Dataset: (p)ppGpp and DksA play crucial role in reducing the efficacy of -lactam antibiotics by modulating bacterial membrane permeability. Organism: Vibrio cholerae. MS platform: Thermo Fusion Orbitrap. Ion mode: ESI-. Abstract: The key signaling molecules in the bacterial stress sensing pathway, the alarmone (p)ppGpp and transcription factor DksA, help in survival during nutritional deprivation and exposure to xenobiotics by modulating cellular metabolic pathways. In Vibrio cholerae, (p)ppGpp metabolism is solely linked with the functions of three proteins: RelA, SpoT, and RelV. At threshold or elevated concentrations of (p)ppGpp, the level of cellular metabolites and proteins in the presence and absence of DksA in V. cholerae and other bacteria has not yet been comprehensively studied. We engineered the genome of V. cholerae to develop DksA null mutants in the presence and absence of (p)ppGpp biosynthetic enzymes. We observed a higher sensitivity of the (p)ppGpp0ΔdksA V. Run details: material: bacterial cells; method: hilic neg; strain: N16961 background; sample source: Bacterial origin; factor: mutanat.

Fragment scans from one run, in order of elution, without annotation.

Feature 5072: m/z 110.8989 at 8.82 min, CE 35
87.367 (999), 79.261 (834), 69.588 (697), 61.308 (727), 60.600 (717), 57.636 (888), 50.749 (719)

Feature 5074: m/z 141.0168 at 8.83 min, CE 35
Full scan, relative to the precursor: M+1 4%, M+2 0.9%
59.014 (999)

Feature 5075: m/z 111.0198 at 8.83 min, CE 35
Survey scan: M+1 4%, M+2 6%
111.019 (999), 104.886 (217), 62.926 (214), 52.982 (210)

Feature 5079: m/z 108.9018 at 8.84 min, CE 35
105.719 (966), 101.546 (864), 98.525 (999), 67.411 (967), 60.783 (950)

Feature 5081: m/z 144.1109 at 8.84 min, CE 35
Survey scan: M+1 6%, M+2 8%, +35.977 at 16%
131.921 (286), 99.925 (339), 68.950 (315), 61.988 (999), 59.013 (329)

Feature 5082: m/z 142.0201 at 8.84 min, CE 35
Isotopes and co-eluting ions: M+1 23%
94.018 (32), 90.950 (35), 60.017 (213), 59.014 (999), 53.944 (33)

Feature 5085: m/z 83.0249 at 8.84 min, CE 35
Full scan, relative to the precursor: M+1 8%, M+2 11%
83.024 (999), 60.867 (505)

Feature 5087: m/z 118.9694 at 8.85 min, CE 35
59.014 (999)

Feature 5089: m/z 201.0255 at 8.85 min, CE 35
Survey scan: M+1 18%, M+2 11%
177.040 (161), 173.555 (214), 113.286 (158), 88.274 (153), 82.887 (156), 73.361 (147), 67.744 (141), 59.014 (999), 58.179 (121)

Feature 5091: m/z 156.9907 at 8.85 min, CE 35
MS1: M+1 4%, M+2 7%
59.014 (999)

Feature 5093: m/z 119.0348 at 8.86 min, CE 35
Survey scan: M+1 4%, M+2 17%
59.014 (999)

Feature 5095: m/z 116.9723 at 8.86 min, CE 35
73.029 (342), 59.013 (999), 58.030 (237)

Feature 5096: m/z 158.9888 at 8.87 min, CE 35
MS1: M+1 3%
61.018 (35), 60.017 (40), 59.014 (999)

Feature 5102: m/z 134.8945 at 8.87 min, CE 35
134.894 (999), 99.925 (453), 92.025 (223), 85.065 (196), 60.887 (205), 59.013 (489)

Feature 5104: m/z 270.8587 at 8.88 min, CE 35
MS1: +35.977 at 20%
256.297 (621), 235.761 (720), 180.910 (714), 106.926 (626), 89.012 (676), 76.974 (999), 69.050 (603), 59.013 (563), 58.965 (570)

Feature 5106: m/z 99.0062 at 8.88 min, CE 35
72.286 (203), 67.886 (210), 60.993 (999), 59.013 (768), 54.284 (211)

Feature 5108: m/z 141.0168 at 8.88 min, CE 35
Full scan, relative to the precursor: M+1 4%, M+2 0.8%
59.014 (999)

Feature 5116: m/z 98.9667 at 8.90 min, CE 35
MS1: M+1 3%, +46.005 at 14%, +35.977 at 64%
94.794 (213), 79.850 (203), 72.937 (206), 67.397 (228), 62.259 (240), 60.993 (999), 59.013 (484), 58.297 (219)

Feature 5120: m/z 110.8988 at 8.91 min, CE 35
106.961 (999), 105.887 (785), 105.807 (797), 84.509 (908), 77.726 (981), 70.803 (898), 65.638 (850), 64.849 (791)

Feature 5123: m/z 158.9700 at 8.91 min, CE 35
61.018 (56), 60.017 (21), 59.014 (999)

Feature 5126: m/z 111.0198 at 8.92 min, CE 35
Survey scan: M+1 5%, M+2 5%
111.020 (999), 108.813 (355), 94.573 (415), 74.948 (359), 59.524 (384)

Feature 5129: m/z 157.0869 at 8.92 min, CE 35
59.014 (999)

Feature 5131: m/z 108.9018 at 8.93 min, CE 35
104.516 (990), 78.688 (980), 76.562 (999), 56.878 (859)

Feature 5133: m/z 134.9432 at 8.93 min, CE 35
99.925 (999), 70.062 (571), 59.013 (886), 54.945 (580)

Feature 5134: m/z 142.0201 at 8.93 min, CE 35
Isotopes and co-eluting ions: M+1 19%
135.707 (32), 127.598 (34), 82.073 (35), 60.017 (172), 59.362 (32), 59.014 (999)

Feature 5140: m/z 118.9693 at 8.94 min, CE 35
59.014 (999)

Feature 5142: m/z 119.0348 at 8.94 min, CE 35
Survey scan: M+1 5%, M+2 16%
59.014 (999)

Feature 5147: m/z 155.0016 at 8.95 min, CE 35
76.970 (23), 59.014 (999)

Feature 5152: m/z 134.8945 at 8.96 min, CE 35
134.894 (999), 107.035 (252), 105.918 (236), 100.081 (225), 99.925 (400), 92.025 (229), 59.013 (735)

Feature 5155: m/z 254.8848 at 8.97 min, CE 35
242.042 (26), 237.059 (27), 163.015 (25), 156.990 (37), 134.147 (26), 134.001 (26), 59.950 (21), 59.014 (999), 56.972 (26), 50.025 (25)
